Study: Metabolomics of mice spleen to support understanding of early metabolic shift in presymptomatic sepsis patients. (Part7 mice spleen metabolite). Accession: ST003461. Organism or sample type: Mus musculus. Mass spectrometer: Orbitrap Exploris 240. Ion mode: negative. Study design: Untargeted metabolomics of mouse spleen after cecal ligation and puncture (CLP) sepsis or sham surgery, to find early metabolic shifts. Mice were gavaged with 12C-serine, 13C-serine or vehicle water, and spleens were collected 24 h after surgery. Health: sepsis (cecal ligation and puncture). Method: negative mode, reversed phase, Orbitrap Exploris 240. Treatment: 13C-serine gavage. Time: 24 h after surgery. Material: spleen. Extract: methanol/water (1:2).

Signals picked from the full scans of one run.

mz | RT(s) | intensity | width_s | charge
267.096 | 361 | 2.1e5 | 3 | -
345.039 | 361 | 2.1e5 | 3 | -
210.077 | 361 | 1.7e5 | 3 | -
299.034 | 361 | 1.5e5 | 3 | -
335.011 | 361 | 1.5e5 | 3 | -
336.170 | 361 | 1.5e5 | 3 | -
544.148 | 361 | 1.5e5 | 3 | -
546.315 | 361 | 1.3e5 | 3 | -
183.114 | 361 | 1.2e5 | 3 | -
334.003 | 361 | 1.1e5 | 3 | -
363.189 | 361 | 9.0e4 | 3 | -
340.037 | 361 | 8.9e4 | 3 | -
338.149 | 361 | 8.2e4 | 3 | -
413.027 | 361 | 7.4e4 | 3 | -
628.829 | 361 | 6.1e4 | 3 | -
332.125 | 362 | 4.7e5 | 3 | 1
343.199 | 362 | 4.6e5 | 3 | 1
414.186 | 362 | 3.5e5 | 3 | 1
457.192 | 362 | 2.1e5 | 3 | -
291.102 | 362 | 1.7e5 | 3 | -
582.191 | 362 | 1.5e5 | 3 | -
651.782 | 362 | 1.4e5 | 3 | 2
406.194 | 362 | 9.1e4 | 3 | -
379.175 | 362 | 8.5e4 | 3 | -
464.265 | 362 | 4.5e5 | 3 | 1
474.294 | 362 | 2.5e5 | 3 | -
491.284 | 362 | 2.2e5 | 3 | -
542.281 | 362 | 2.1e5 | 3 | 1
534.297 | 362 | 2.1e5 | 3 | -
240.135 | 362 | 1.7e5 | 3 | -
428.288 | 362 | 1.6e5 | 3 | -
308.138 | 362 | 1.3e5 | 3 | -
422.118 | 362 | 9.9e4 | 3 | -
386.154 | 362 | 6.2e4 | 3 | -
332.014 | 363 | 5.1e5 | 3 | 1
321.985 | 363 | 3.9e5 | 3 | -
648.354 | 363 | 3.2e5 | 3 | 2
319.097 | 363 | 3.2e5 | 3 | -
639.348 | 363 | 3.0e5 | 3 | 1
520.112 | 363 | 3.0e5 | 3 | -
322.993 | 363 | 2.4e5 | 3 | -
269.073 | 363 | 1.6e5 | 3 | -
357.961 | 363 | 1.6e5 | 3 | -
287.016 | 363 | 1.6e5 | 3 | -
461.244 | 363 | 1.4e5 | 3 | -
323.982 | 363 | 1.4e5 | 3 | -
328.019 | 363 | 1.3e5 | 3 | -
371.230 | 363 | 7.8e4 | 4 | -
301.084 | 363 | 7.4e4 | 3 | -
296.092 | 363 | 7.3e4 | 3 | -
324.989 | 363 | 7.2e4 | 3 | -
359.959 | 363 | 7.2e4 | 3 | -
271.070 | 363 | 6.7e4 | 3 | -
155.119 | 363 | 6.0e4 | 3 | -
365.097 | 364 | 4.8e5 | 3 | -
527.255 | 364 | 3.6e5 | 3 | -
538.119 | 364 | 2.9e5 | 3 | -
351.029 | 364 | 2.9e5 | 3 | -
348.160 | 364 | 2.6e5 | 3 | -
129.056 | 364 | 1.9e5 | 4 | -
574.096 | 364 | 1.4e5 | 3 | -
254.114 | 364 | 1.4e5 | 3 | -
341.000 | 364 | 1.3e5 | 3 | -
357.214 | 364 | 1.3e5 | 3 | -
680.879 | 364 | 1.2e5 | 3 | -
947.521 | 364 | 1.0e5 | 3 | -
407.144 | 364 | 1.0e5 | 3 | -
375.969 | 364 | 9.9e4 | 3 | -
346.026 | 364 | 8.9e4 | 3 | -
419.016 | 364 | 8.5e4 | 3 | -
376.976 | 364 | 8.3e4 | 3 | -
373.173 | 364 | 6.7e4 | 3 | -
350.021 | 364 | 4.1e5 | 3 | -
581.256 | 364 | 2.7e5 | 3 | -
339.992 | 364 | 2.2e5 | 3 | -
581.321 | 364 | 2.0e5 | 3 | -
344.183 | 364 | 1.0e5 | 3 | -
514.214 | 364 | 9.9e4 | 3 | -
411.225 | 364 | 9.0e4 | 4 | -
535.250 | 364 | 8.9e4 | 3 | -
521.182 | 364 | 8.7e4 | 3 | -
750.427 | 364 | 8.5e4 | 3 | 1
436.197 | 364 | 8.3e4 | 3 | -
800.407 | 364 | 7.0e4 | 3 | -
329.183 | 364 | 7.0e4 | 4 | -
334.144 | 364 | 6.8e4 | 3 | -
377.965 | 364 | 6.6e4 | 3 | -
463.217 | 364 | 6.6e4 | 2 | -
341.989 | 364 | 6.4e4 | 3 | -
392.108 | 365 | 3.0e5 | 3 | -
423.037 | 365 | 2.7e5 | 3 | -
741.358 | 365 | 1.8e5 | 3 | 1
378.039 | 365 | 1.7e5 | 2 | -
541.372 | 365 | 1.2e5 | 3 | -
413.008 | 365 | 1.2e5 | 2 | -
443.177 | 365 | 1.0e5 | 3 | -
692.362 | 365 | 9.1e4 | 3 | 2
346.102 | 365 | 8.0e4 | 3 | -
164.072 | 365 | 7.1e4 | 3 | -
523.971 | 365 | 6.5e4 | 2 | -
258.146 | 365 | 6.1e4 | 4 | -
582.290 | 366 | 3.0e5 | 3 | 1
445.054 | 366 | 2.2e5 | 3 | -
272.162 | 366 | 1.8e5 | 3 | 1
316.188 | 366 | 1.5e5 | 3 | -
564.308 | 366 | 1.4e5 | 3 | -
331.061 | 366 | 1.2e5 | 3 | -
171.012 | 366 | 1.2e5 | 7 | -
428.252 | 366 | 1.1e5 | 3 | -
302.172 | 366 | 9.0e4 | 3 | -
304.134 | 366 | 8.1e4 | 3 | -
366.180 | 366 | 5.0e5 | 3 | 1
393.199 | 366 | 3.9e5 | 3 | -
560.367 | 366 | 3.9e5 | 2 | -
376.188 | 366 | 3.1e5 | 6 | 1
475.126 | 366 | 3.0e5 | 3 | -
465.097 | 366 | 2.7e5 | 3 | -
286.177 | 366 | 2.6e5 | 5 | -
455.068 | 366 | 2.2e5 | 3 | -
430.129 | 366 | 1.7e5 | 3 | -
356.200 | 366 | 1.6e5 | 3 | -
669.401 | 366 | 1.5e5 | 2 | -
429.121 | 366 | 1.5e5 | 3 | -
389.187 | 366 | 1.3e5 | 3 | -
420.100 | 366 | 9.2e4 | 3 | -
125.873 | 366 | 8.5e4 | 4 | -
277.065 | 366 | 7.5e4 | 3 | -
425.126 | 366 | 6.1e4 | 3 | -
458.072 | 366 | 6.1e4 | 3 | -
374.078 | 367 | 4.9e5 | 3 | 1
259.130 | 367 | 3.2e5 | 3 | -
357.251 | 367 | 3.2e5 | 3 | 1
364.049 | 367 | 2.4e5 | 3 | -
558.237 | 367 | 8.4e4 | 6 | -
354.020 | 367 | 7.9e4 | 4 | -
433.210 | 367 | 7.8e4 | 3 | -
592.339 | 368 | 4.7e5 | 3 | 1
375.121 | 368 | 4.7e5 | 3 | -
288.157 | 368 | 3.9e5 | 4 | 1
396.021 | 368 | 2.6e5 | 3 | -
320.162 | 368 | 1.9e5 | 3 | -
315.117 | 368 | 7.6e4 | 5 | -
329.115 | 368 | 6.3e4 | 4 | -
358.198 | 368 | 4.9e5 | 3 | -
274.120 | 368 | 3.6e5 | 3 | -
394.199 | 368 | 1.8e5 | 5 | 1
394.998 | 368 | 1.6e5 | 3 | -
308.126 | 368 | 1.5e5 | 3 | -
463.260 | 368 | 1.2e5 | 6 | -
583.253 | 368 | 7.7e4 | 3 | 2
355.199 | 368 | 7.6e4 | 3 | -
464.165 | 369 | 5.2e5 | 3 | -
405.026 | 369 | 4.6e5 | 3 | 1
629.316 | 369 | 4.3e5 | 3 | 1
386.149 | 369 | 4.1e5 | 3 | -
360.029 | 369 | 3.9e5 | 3 | -
374.097 | 369 | 3.8e5 | 3 | -
328.092 | 369 | 3.2e5 | 3 | -
348.005 | 369 | 2.9e5 | 3 | -
396.178 | 369 | 2.7e5 | 3 | -
245.114 | 369 | 2.3e5 | 3 | -
612.309 | 369 | 1.8e5 | 3 | -
530.356 | 369 | 1.6e5 | 3 | -
414.186 | 369 | 1.6e5 | 3 | -
563.111 | 369 | 1.6e5 | 2 | -
401.032 | 369 | 1.5e5 | 3 | -
431.288 | 369 | 1.4e5 | 5 | -
271.070 | 369 | 1.2e5 | 3 | -
388.145 | 369 | 1.2e5 | 3 | -
336.170 | 369 | 1.1e5 | 3 | -
505.229 | 369 | 1.1e5 | 3 | -
350.000 | 369 | 9.6e4 | 3 | -
589.184 | 369 | 9.5e4 | 3 | -
318.148 | 369 | 8.0e4 | 6 | -
471.208 | 369 | 6.5e4 | 5 | -
505.959 | 369 | 6.2e4 | 3 | -
389.032 | 369 | 6.1e4 | 3 | -
349.013 | 370 | 3.7e5 | 3 | 1
371.230 | 370 | 3.4e5 | 3 | -
372.214 | 370 | 2.8e5 | 2 | -
343.149 | 370 | 1.7e5 | 3 | -
416.194 | 370 | 1.7e5 | 3 | -
385.257 | 370 | 1.7e5 | 3 | -
378.167 | 370 | 1.5e5 | 3 | -
329.081 | 370 | 1.4e5 | 3 | -
485.224 | 370 | 1.4e5 | 2 | -
370.084 | 370 | 1.4e5 | 3 | -
366.215 | 370 | 1.2e5 | 3 | -
407.207 | 370 | 1.2e5 | 3 | -
364.188 | 370 | 1.1e5 | 3 | -
338.984 | 370 | 1.1e5 | 3 | -
319.052 | 370 | 9.5e4 | 5 | -
457.304 | 370 | 9.0e4 | 4 | -
297.143 | 370 | 8.6e4 | 3 | -
230.153 | 370 | 8.0e4 | 3 | -
185.166 | 370 | 6.4e4 | 3 | -
420.218 | 370 | 4.3e5 | 2 | -
346.209 | 370 | 3.6e5 | 3 | -
526.231 | 370 | 2.6e5 | 3 | -
403.184 | 370 | 2.4e5 | 3 | -
